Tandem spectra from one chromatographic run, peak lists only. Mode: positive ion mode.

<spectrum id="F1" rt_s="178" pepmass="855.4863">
<mz>199.111 201.125 263.135 296.198 298.175 360.192 361.196 397.243 496.309 497.313</mz>
<RelativeIntensity>9 8 32 14 22 100 22 51 36 21</RelativeIntensity>
</spectrum>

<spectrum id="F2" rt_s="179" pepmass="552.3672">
<mz>86.094 155.153 183.149 211.144 212.151 229.155 230.156 296.227 324.225 552.371</mz>
<RelativeIntensity>5 4 36 54 7 100 12 3 11 3</RelativeIntensity>
</spectrum>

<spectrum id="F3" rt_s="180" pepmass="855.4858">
<mz>197.122 199.110 263.138 298.172 360.187 361.192 397.239 398.255 468.326 496.304</mz>
<RelativeIntensity>12 10 44 33 100 27 33 10 10 23</RelativeIntensity>
</spectrum>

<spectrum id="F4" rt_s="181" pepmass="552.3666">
<mz>86.096 155.082 183.148 184.154 211.146 212.146 229.155 230.159 324.236 325.235</mz>
<RelativeIntensity>4 4 43 6 56 6 100 11 5 5</RelativeIntensity>
</spectrum>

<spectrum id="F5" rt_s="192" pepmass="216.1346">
<mz>130.071 141.009 145.070 159.065 160.078 161.074 172.071 173.081 187.122 216.137</mz>
<RelativeIntensity>7 6 7 74 5 5 13 4 10 100</RelativeIntensity>
</spectrum>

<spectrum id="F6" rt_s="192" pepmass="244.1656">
<mz>137.071 159.068 162.934 169.085 172.078 173.078 184.074 239.924 242.151 244.167</mz>
<RelativeIntensity>8 46 10 8 26 9 16 11 8 100</RelativeIntensity>
</spectrum>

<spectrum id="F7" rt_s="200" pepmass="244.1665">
<mz>159.062 181.102 183.055 184.072 185.075 186.094 192.956 198.081 242.150 244.168</mz>
<RelativeIntensity>52 7 5 8 8 7 10 9 17 100</RelativeIntensity>
</spectrum>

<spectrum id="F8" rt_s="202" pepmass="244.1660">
<mz>106.064 130.064 159.067 160.068 168.083 172.073 173.078 184.070 185.087 242.151</mz>
<RelativeIntensity>21 15 100 38 45 61 20 30 17 31</RelativeIntensity>
</spectrum>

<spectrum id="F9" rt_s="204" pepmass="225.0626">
<mz>152.050 153.044 170.063 171.054 179.058 180.065 195.104 207.057 207.998 208.063</mz>
<RelativeIntensity>19 11 8 8 100 21 9 18 7 8</RelativeIntensity>
</spectrum>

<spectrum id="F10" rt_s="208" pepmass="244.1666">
<mz>130.059 155.988 159.067 160.073 172.075 184.073 186.083 209.048 242.154 244.168</mz>
<RelativeIntensity>11 6 80 16 19 16 6 5 15 100</RelativeIntensity>
</spectrum>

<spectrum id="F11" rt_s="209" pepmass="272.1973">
<mz>116.112 120.039 130.073 132.073 159.066 172.077 184.073 185.082 270.187 272.200</mz>
<RelativeIntensity>10 9 12 10 61 15 15 27 49 100</RelativeIntensity>
</spectrum>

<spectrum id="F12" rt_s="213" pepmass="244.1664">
<mz>145.088 159.066 160.070 172.077 177.040 184.075 185.086 186.083 242.152 244.170</mz>
<RelativeIntensity>3 45 8 16 3 12 4 3 8 100</RelativeIntensity>
</spectrum>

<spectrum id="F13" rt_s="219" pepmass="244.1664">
<mz>146.059 159.068 160.073 161.084 172.074 173.085 184.077 185.081 242.154 244.170</mz>
<RelativeIntensity>3 51 9 2 23 4 6 6 7 100</RelativeIntensity>
</spectrum>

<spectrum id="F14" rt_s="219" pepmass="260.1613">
<mz>116.050 147.066 159.068 160.069 162.056 166.986 175.067 176.078 188.074 258.177</mz>
<RelativeIntensity>13 14 100 19 20 12 32 20 18 28</RelativeIntensity>
</spectrum>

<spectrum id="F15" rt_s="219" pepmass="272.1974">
<mz>84.081 102.085 159.069 172.075 173.079 184.076 185.081 187.083 270.185 272.200</mz>
<RelativeIntensity>6 8 29 36 10 45 17 7 29 100</RelativeIntensity>
</spectrum>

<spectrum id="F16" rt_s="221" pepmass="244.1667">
<mz>130.066 159.067 160.072 172.075 173.080 174.089 184.077 185.072 242.158 244.170</mz>
<RelativeIntensity>2 56 4 20 3 2 7 3 6 100</RelativeIntensity>
</spectrum>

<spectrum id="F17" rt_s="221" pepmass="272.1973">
<mz>159.065 161.028 172.072 173.084 175.063 184.071 185.085 198.084 214.119 270.186</mz>
<RelativeIntensity>85 19 43 18 22 22 51 16 20 100</RelativeIntensity>
</spectrum>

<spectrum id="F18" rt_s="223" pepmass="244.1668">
<mz>159.067 160.069 168.072 172.074 173.080 184.077 185.079 198.090 242.152 244.168</mz>
<RelativeIntensity>60 10 3 34 7 6 7 2 9 100</RelativeIntensity>
</spectrum>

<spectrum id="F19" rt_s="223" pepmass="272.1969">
<mz>145.049 147.068 155.026 159.068 172.073 184.078 185.080 186.094 270.188 272.199</mz>
<RelativeIntensity>12 11 7 73 25 56 42 10 32 100</RelativeIntensity>
</spectrum>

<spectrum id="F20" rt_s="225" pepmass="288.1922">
<mz>145.049 159.066 160.073 162.056 172.074 175.069 198.093 270.184 271.185 288.195</mz>
<RelativeIntensity>7 33 7 7 24 7 5 100 20 14</RelativeIntensity>
</spectrum>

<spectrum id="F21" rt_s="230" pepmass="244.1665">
<mz>158.055 159.068 160.073 172.075 173.079 184.075 185.081 186.087 242.154 244.170</mz>
<RelativeIntensity>4 62 11 23 6 37 20 9 22 100</RelativeIntensity>
</spectrum>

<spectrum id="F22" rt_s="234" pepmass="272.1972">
<mz>159.067 160.071 172.076 173.089 176.068 184.077 185.082 186.089 270.184 272.200</mz>
<RelativeIntensity>62 5 15 4 4 29 9 9 55 100</RelativeIntensity>
</spectrum>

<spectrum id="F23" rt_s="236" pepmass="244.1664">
<mz>98.972 130.066 158.065 159.069 166.937 172.076 173.067 185.082 220.925 244.169</mz>
<RelativeIntensity>6 8 5 33 6 32 5 4 4 100</RelativeIntensity>
</spectrum>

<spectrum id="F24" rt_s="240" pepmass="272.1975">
<mz>158.061 159.066 160.070 172.075 173.080 184.076 185.082 186.090 270.184 272.201</mz>
<RelativeIntensity>2 33 5 24 3 15 14 4 31 100</RelativeIntensity>
</spectrum>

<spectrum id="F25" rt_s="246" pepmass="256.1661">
<mz>124.038 159.067 160.074 172.076 173.077 175.063 176.898 184.077 185.082 212.918</mz>
<RelativeIntensity>17 100 18 92 40 22 17 63 47 17</RelativeIntensity>
</spectrum>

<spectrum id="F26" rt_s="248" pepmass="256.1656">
<mz>158.065 159.068 160.072 172.070 173.080 175.057 184.074 185.082 203.946 256.169</mz>
<RelativeIntensity>16 63 17 38 19 13 45 30 12 100</RelativeIntensity>
</spectrum>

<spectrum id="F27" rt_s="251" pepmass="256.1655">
<mz>98.055 146.065 159.066 172.077 184.079 185.081 186.055 195.114 198.925 234.945</mz>
<RelativeIntensity>9 10 100 37 16 12 19 8 10 8</RelativeIntensity>
</spectrum>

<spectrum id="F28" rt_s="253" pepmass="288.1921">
<mz>158.063 159.067 173.079 175.059 182.056 183.069 184.074 189.063 198.091 286.181</mz>
<RelativeIntensity>21 100 18 53 16 21 40 17 26 62</RelativeIntensity>
</spectrum>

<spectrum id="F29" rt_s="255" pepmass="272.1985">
<mz>159.067 160.070 168.080 172.075 173.080 184.075 185.082 186.090 270.185 272.202</mz>
<RelativeIntensity>37 5 3 20 5 29 11 5 42 100</RelativeIntensity>
</spectrum>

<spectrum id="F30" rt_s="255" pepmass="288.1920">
<mz>146.081 148.067 159.065 175.061 176.074 184.067 186.091 198.088 286.184 288.194</mz>
<RelativeIntensity>7 9 14 27 15 7 14 14 26 100</RelativeIntensity>
</spectrum>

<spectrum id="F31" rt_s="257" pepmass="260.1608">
<mz>146.058 147.068 148.065 160.075 175.064 176.068 186.051 188.068 214.129 258.148</mz>
<RelativeIntensity>23 15 11 12 100 40 13 25 7 18</RelativeIntensity>
</spectrum>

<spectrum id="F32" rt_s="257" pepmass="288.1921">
<mz>159.068 162.054 175.060 176.068 184.078 186.086 188.068 198.092 286.178 288.194</mz>
<RelativeIntensity>34 15 14 8 11 9 7 14 37 100</RelativeIntensity>
</spectrum>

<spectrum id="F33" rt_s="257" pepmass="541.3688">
<mz>185.079 270.186 271.190 272.201 272.885 273.205 377.463 389.873 451.500 489.190</mz>
<RelativeIntensity>8 82 23 100 6 11 6 6 10 6</RelativeIntensity>
</spectrum>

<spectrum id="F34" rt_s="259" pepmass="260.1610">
<mz>140.979 146.061 147.066 160.987 175.062 176.067 186.054 188.068 202.090 258.150</mz>
<RelativeIntensity>11 27 25 11 100 14 57 36 14 30</RelativeIntensity>
</spectrum>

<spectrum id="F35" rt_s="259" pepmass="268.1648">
<mz>143.068 159.067 160.073 168.078 172.076 173.083 184.075 185.084 186.089 198.090</mz>
<RelativeIntensity>2 41 5 10 23 3 100 42 9 11</RelativeIntensity>
</spectrum>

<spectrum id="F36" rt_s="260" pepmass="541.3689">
<mz>106.005 195.925 245.036 270.187 271.181 272.200 273.201 339.990 472.751 538.445</mz>
<RelativeIntensity>6 5 7 100 11 62 24 5 6 5</RelativeIntensity>
</spectrum>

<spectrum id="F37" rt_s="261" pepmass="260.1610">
<mz>70.056 146.061 147.067 160.075 174.053 175.067 186.055 188.071 258.157 260.163</mz>
<RelativeIntensity>5 7 18 6 10 27 16 9 15 100</RelativeIntensity>
</spectrum>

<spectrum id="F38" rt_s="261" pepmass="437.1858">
<mz>211.164 226.225 235.874 240.933 289.049 303.120 303.198 310.994 317.185 371.234</mz>
<RelativeIntensity>42 44 46 50 52 44 54 100 44 52</RelativeIntensity>
</spectrum>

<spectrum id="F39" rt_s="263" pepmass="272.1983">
<mz>159.069 160.071 168.080 172.077 173.082 183.064 184.075 185.082 186.089 270.186</mz>
<RelativeIntensity>92 12 7 60 12 3 74 32 12 100</RelativeIntensity>
</spectrum>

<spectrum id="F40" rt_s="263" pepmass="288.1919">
<mz>159.064 162.054 172.073 175.060 180.135 184.071 185.085 198.088 199.102 286.184</mz>
<RelativeIntensity>77 44 57 63 29 76 32 84 42 100</RelativeIntensity>
</spectrum>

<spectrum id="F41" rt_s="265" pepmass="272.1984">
<mz>159.069 160.073 168.080 172.077 173.081 184.076 185.082 186.089 198.092 270.187</mz>
<RelativeIntensity>78 13 8 42 9 76 42 14 6 100</RelativeIntensity>
</spectrum>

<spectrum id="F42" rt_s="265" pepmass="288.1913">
<mz>159.069 160.072 162.052 172.078 175.062 176.069 188.071 200.113 286.183 288.195</mz>
<RelativeIntensity>30 8 15 4 37 14 5 6 25 100</RelativeIntensity>
</spectrum>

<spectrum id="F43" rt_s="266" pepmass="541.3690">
<mz>185.081 270.188 271.194 272.204 273.204</mz>
<RelativeIntensity>3 100 20 39 5</RelativeIntensity>
</spectrum>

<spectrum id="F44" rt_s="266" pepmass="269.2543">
<mz>158.061 159.068 160.073 168.081 172.077 173.081 184.077 185.084 186.090 198.091</mz>
<RelativeIntensity>2 33 3 13 22 5 100 50 13 7</RelativeIntensity>
</spectrum>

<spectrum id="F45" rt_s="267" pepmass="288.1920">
<mz>147.069 158.062 159.068 172.074 175.060 176.069 186.062 188.066 286.196 288.195</mz>
<RelativeIntensity>6 10 12 14 21 9 9 13 24 100</RelativeIntensity>
</spectrum>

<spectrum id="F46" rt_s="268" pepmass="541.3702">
<mz>270.185 271.190 272.201 273.204</mz>
<RelativeIntensity>46 9 100 14</RelativeIntensity>
</spectrum>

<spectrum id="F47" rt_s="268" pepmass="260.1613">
<mz>146.059 147.066 148.067 175.062 186.058 188.069 189.072 252.942 258.152 260.163</mz>
<RelativeIntensity>8 9 7 24 9 10 6 5 10 100</RelativeIntensity>
</spectrum>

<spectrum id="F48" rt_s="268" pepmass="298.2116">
<mz>145.050 159.066 160.075 172.077 173.084 180.075 185.082 212.920 237.178 298.215</mz>
<RelativeIntensity>8 18 18 24 11 7 11 8 9 100</RelativeIntensity>
</spectrum>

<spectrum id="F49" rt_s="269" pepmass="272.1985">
<mz>159.068 160.072 168.082 172.075 173.079 184.075 185.082 186.088 270.186 272.202</mz>
<RelativeIntensity>34 3 2 15 2 15 6 4 16 100</RelativeIntensity>
</spectrum>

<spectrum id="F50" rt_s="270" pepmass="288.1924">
<mz>158.060 159.068 160.069 162.055 172.073 175.061 186.085 200.105 286.188 288.197</mz>
<RelativeIntensity>4 41 7 9 12 14 7 5 8 100</RelativeIntensity>
</spectrum>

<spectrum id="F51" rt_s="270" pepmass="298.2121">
<mz>159.064 160.070 172.078 173.079 184.078 186.090 197.080 198.089 296.197 298.215</mz>
<RelativeIntensity>42 11 32 20 11 10 13 20 19 100</RelativeIntensity>
</spectrum>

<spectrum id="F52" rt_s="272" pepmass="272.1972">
<mz>159.067 160.072 168.079 172.074 173.081 184.075 185.082 186.085 270.186 272.201</mz>
<RelativeIntensity>47 8 3 22 7 23 9 6 21 100</RelativeIntensity>
</spectrum>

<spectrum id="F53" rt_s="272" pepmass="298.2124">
<mz>158.057 159.066 160.073 172.074 173.079 183.066 184.071 198.088 296.196 298.215</mz>
<RelativeIntensity>8 35 6 40 11 6 8 5 16 100</RelativeIntensity>
</spectrum>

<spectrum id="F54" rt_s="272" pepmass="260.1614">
<mz>130.059 148.062 162.040 175.062 176.068 186.053 188.066 189.080 191.984 202.084</mz>
<RelativeIntensity>11 12 13 100 30 26 18 11 12 16</RelativeIntensity>
</spectrum>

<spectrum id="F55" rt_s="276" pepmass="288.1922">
<mz>146.057 147.070 159.066 175.061 176.071 186.055 188.071 189.075 286.191 288.194</mz>
<RelativeIntensity>7 4 5 38 5 14 11 5 15 100</RelativeIntensity>
</spectrum>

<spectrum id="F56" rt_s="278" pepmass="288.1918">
<mz>146.060 147.068 159.066 174.056 175.062 176.067 186.055 188.070 189.082 286.185</mz>
<RelativeIntensity>14 41 23 15 100 27 79 54 21 96</RelativeIntensity>
</spectrum>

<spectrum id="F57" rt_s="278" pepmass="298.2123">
<mz>159.067 160.074 172.075 184.078 185.085 197.069 198.090 199.096 225.037 296.201</mz>
<RelativeIntensity>89 13 100 16 12 14 21 10 8 17</RelativeIntensity>
</spectrum>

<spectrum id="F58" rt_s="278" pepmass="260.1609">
<mz>147.073 148.075 158.097 175.063 176.068 186.043 188.077 189.075 202.084 260.164</mz>
<RelativeIntensity>13 9 8 60 9 8 11 9 8 100</RelativeIntensity>
</spectrum>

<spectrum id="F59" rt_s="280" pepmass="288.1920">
<mz>146.060 159.065 172.078 175.063 176.066 186.056 188.070 189.075 286.188 288.196</mz>
<RelativeIntensity>7 8 6 61 10 31 11 6 29 100</RelativeIntensity>
</spectrum>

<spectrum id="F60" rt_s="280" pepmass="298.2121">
<mz>159.069 160.071 172.073 173.082 184.075 186.089 198.090 199.094 296.201 298.216</mz>
<RelativeIntensity>30 7 41 10 6 5 7 5 22 100</RelativeIntensity>
</spectrum>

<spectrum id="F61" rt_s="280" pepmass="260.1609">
<mz>119.084 143.091 146.057 147.067 175.060 176.060 184.091 187.051 199.060 260.164</mz>
<RelativeIntensity>8 13 19 21 39 30 7 7 8 100</RelativeIntensity>
</spectrum>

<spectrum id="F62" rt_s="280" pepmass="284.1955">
<mz>159.067 160.067 174.055 175.063 184.073 185.082 186.053 188.069 202.084 284.200</mz>
<RelativeIntensity>22 14 15 17 40 28 72 16 24 100</RelativeIntensity>
</spectrum>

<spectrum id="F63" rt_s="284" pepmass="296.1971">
<mz>159.069 172.076 183.069 184.074 196.076 197.079 198.092 210.090 225.114 296.201</mz>
<RelativeIntensity>42 21 17 16 15 11 28 48 9 100</RelativeIntensity>
</spectrum>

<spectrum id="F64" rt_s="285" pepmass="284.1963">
<mz>146.060 159.066 172.077 173.083 175.061 184.075 185.082 186.055 188.069 200.072</mz>
<RelativeIntensity>23 23 38 12 31 41 16 100 15 13</RelativeIntensity>
</spectrum>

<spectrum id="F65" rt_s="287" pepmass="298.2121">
<mz>158.061 159.069 160.074 172.072 184.078 185.077 186.084 210.093 296.197 298.216</mz>
<RelativeIntensity>9 31 8 11 13 18 17 10 14 100</RelativeIntensity>
</spectrum>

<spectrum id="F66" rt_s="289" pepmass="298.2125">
<mz>159.066 172.073 173.084 184.075 185.083 186.090 196.067 198.090 296.201 298.216</mz>
<RelativeIntensity>29 25 8 57 19 10 7 7 7 100</RelativeIntensity>
</spectrum>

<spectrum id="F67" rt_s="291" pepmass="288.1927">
<mz>146.059 147.069 175.060 176.071 186.055 187.056 188.069 189.072 286.179 288.197</mz>
<RelativeIntensity>5 9 32 5 27 4 12 6 43 100</RelativeIntensity>
</spectrum>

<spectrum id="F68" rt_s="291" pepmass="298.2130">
<mz>159.068 160.069 168.078 172.075 173.078 184.077 185.083 186.088 198.090 298.217</mz>
<RelativeIntensity>22 4 6 14 7 24 11 7 6 100</RelativeIntensity>
</spectrum>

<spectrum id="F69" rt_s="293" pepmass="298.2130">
<mz>159.067 160.071 168.079 172.074 173.080 184.076 185.083 186.090 198.092 298.217</mz>
<RelativeIntensity>22 4 6 21 4 48 19 8 8 100</RelativeIntensity>
</spectrum>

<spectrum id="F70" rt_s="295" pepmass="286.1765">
<mz>146.059 174.056 175.063 176.068 186.055 187.058 188.071 189.076 200.069 286.181</mz>
<RelativeIntensity>9 10 44 9 58 8 11 5 5 100</RelativeIntensity>
</spectrum>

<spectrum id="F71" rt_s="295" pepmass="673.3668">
<mz>211.133 315.108 316.113 333.122 381.264 382.259 503.250 527.319 537.221 673.375</mz>
<RelativeIntensity>13 52 16 13 79 13 32 41 13 100</RelativeIntensity>
</spectrum>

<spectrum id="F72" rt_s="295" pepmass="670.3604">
<mz>153.123 171.137 182.995 245.032 315.104 381.257 409.170 503.247 527.319 537.214</mz>
<RelativeIntensity>16 20 17 22 34 100 25 23 71 14</RelativeIntensity>
</spectrum>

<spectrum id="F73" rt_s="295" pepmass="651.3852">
<mz>85.025 97.065 111.046 135.117 153.127 154.130 171.138 172.143 189.147 239.092</mz>
<RelativeIntensity>9 9 8 26 91 8 100 6 11 14</RelativeIntensity>
</spectrum>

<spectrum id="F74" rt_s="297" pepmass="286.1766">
<mz>146.063 174.051 175.064 186.055 187.057 188.069 200.070 201.079 202.088 286.181</mz>
<RelativeIntensity>10 7 19 65 7 15 9 6 11 100</RelativeIntensity>
</spectrum>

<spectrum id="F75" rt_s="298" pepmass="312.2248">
<mz>146.058 159.068 172.076 173.082 175.066 184.076 198.087 245.106 296.333 310.218</mz>
<RelativeIntensity>56 95 100 46 34 32 35 32 52 80</RelativeIntensity>
</spectrum>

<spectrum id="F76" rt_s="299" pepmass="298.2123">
<mz>145.050 159.067 161.076 168.084 172.075 173.083 184.076 185.082 186.086 298.216</mz>
<RelativeIntensity>4 31 4 5 12 6 57 17 11 100</RelativeIntensity>
</spectrum>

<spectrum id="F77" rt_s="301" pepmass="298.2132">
<mz>159.067 160.072 168.081 172.075 173.081 184.076 185.082 186.090 198.093 298.217</mz>
<RelativeIntensity>23 2 6 16 3 34 18 8 3 100</RelativeIntensity>
</spectrum>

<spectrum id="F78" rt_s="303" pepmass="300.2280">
<mz>159.068 160.068 172.076 173.075 174.087 184.076 185.082 186.091 198.092 298.218</mz>
<RelativeIntensity>83 16 54 11 9 33 30 22 14 100</RelativeIntensity>
</spectrum>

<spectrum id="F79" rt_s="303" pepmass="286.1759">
<mz>146.060 147.067 158.060 174.050 175.058 186.056 187.054 188.069 202.086 286.179</mz>
<RelativeIntensity>10 16 7 7 20 55 15 12 8 100</RelativeIntensity>
</spectrum>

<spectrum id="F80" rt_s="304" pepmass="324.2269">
<mz>158.057 159.071 160.072 172.076 184.078 186.084 198.091 199.100 244.113 280.178</mz>
<RelativeIntensity>17 26 17 85 55 24 100 15 15 15</RelativeIntensity>
</spectrum>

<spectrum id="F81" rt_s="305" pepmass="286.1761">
<mz>147.066 175.061 184.074 186.053 188.068 189.083 200.072 202.087 216.092 284.337</mz>
<RelativeIntensity>27 79 9 100 30 10 21 22 11 20</RelativeIntensity>
</spectrum>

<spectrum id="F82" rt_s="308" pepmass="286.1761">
<mz>147.062 175.062 176.070 186.055 187.057 188.068 200.068 202.083 284.337 286.180</mz>
<RelativeIntensity>6 48 9 64 8 20 7 10 8 100</RelativeIntensity>
</spectrum>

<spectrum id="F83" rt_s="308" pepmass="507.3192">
<mz>95.080 97.062 135.115 153.126 154.123 171.139 187.113 219.167 267.093 507.320</mz>
<RelativeIntensity>9 17 17 100 13 46 8 10 10 50</RelativeIntensity>
</spectrum>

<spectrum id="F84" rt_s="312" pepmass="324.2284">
<mz>159.070 160.069 172.076 173.087 183.068 184.076 185.084 198.091 199.101 324.232</mz>
<RelativeIntensity>35 10 35 9 9 28 21 37 6 100</RelativeIntensity>
</spectrum>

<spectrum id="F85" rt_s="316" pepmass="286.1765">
<mz>146.063 172.090 175.062 186.055 200.069 202.084 216.139 271.140 284.328 286.181</mz>
<RelativeIntensity>8 10 67 85 12 20 7 9 25 100</RelativeIntensity>
</spectrum>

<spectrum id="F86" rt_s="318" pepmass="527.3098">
<mz>211.131 263.116 281.128 288.118 331.137 357.189 358.190 381.263 382.269 409.167</mz>
<RelativeIntensity>77 12 14 9 16 80 17 100 12 10</RelativeIntensity>
</spectrum>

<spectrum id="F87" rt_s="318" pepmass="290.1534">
<mz>85.025 147.066 175.064 176.061 190.081 202.084 227.098 245.108 263.119 288.197</mz>
<RelativeIntensity>7 14 25 19 11 8 19 17 11 100</RelativeIntensity>
</spectrum>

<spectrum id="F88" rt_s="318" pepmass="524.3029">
<mz>98.973 136.118 187.056 211.130 227.094 331.140 335.130 357.187 381.258 392.154</mz>
<RelativeIntensity>17 14 15 100 14 19 19 47 86 16</RelativeIntensity>
</spectrum>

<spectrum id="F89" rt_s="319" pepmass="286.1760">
<mz>146.057 147.066 174.055 175.062 176.066 186.053 188.067 216.102 284.333 286.180</mz>
<RelativeIntensity>13 8 8 26 12 64 21 8 8 100</RelativeIntensity>
</spectrum>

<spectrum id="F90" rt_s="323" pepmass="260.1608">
<mz>133.034 146.057 147.068 175.065 175.156 186.051 188.071 216.927 249.879 260.163</mz>
<RelativeIntensity>6 8 7 17 9 8 10 7 7 100</RelativeIntensity>
</spectrum>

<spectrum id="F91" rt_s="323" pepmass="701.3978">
<mz>239.165 315.104 316.112 333.114 409.291 410.294 503.244 555.339 556.358 701.405</mz>
<RelativeIntensity>20 63 15 27 54 15 15 24 17 100</RelativeIntensity>
</spectrum>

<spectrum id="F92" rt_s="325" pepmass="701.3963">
<mz>170.048 211.130 309.771 315.105 409.293 410.302 503.251 504.277 555.354 701.405</mz>
<RelativeIntensity>12 22 10 44 62 15 28 12 27 100</RelativeIntensity>
</spectrum>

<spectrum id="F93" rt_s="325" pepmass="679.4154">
<mz>107.084 111.046 135.115 153.128 154.128 163.149 171.065 171.137 181.156 199.170</mz>
<RelativeIntensity>17 11 13 100 13 36 15 33 93 64</RelativeIntensity>
</spectrum>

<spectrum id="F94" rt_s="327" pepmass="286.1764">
<mz>69.068 110.073 146.063 175.064 186.054 187.055 188.074 202.085 228.118 284.204</mz>
<RelativeIntensity>15 13 19 56 100 26 41 16 13 14</RelativeIntensity>
</spectrum>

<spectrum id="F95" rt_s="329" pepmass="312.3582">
<mz>72.082 135.019 171.081 186.034 189.072 200.073 290.895 296.333 297.339 312.362</mz>
<RelativeIntensity>5 4 5 4 5 8 5 9 5 100</RelativeIntensity>
</spectrum>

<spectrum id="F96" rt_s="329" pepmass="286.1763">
<mz>133.056 146.062 147.068 175.061 183.064 186.055 187.060 200.068 201.075 234.116</mz>
<RelativeIntensity>19 19 16 14 14 100 31 30 23 14</RelativeIntensity>
</spectrum>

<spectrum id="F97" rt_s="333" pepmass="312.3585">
<mz>139.041 146.053 164.034 177.068 188.065 270.165 272.191 296.334 299.910 310.174</mz>
<RelativeIntensity>29 39 24 28 48 26 29 100 30 26</RelativeIntensity>
</spectrum>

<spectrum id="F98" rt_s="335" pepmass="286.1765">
<mz>134.945 175.061 184.076 186.055 187.054 188.071 203.082 214.089 241.220 284.204</mz>
<RelativeIntensity>23 100 19 75 35 40 23 26 19 23</RelativeIntensity>
</spectrum>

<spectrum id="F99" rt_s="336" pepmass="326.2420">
<mz>98.972 134.990 159.076 184.075 185.085 189.036 190.028 203.061 221.107 310.343</mz>
<RelativeIntensity>19 18 22 100 75 18 18 24 38 19</RelativeIntensity>
</spectrum>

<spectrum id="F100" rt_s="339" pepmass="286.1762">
<mz>133.049 140.050 146.059 175.063 176.072 185.903 186.056 188.072 200.069 286.180</mz>
<RelativeIntensity>13 11 18 30 13 14 38 29 25 100</RelativeIntensity>
</spectrum>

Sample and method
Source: Pseudomonas aeruginosa
MS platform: microTOF LC
Sample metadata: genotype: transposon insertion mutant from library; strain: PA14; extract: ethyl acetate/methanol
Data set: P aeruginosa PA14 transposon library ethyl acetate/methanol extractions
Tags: proteomics
MassIVE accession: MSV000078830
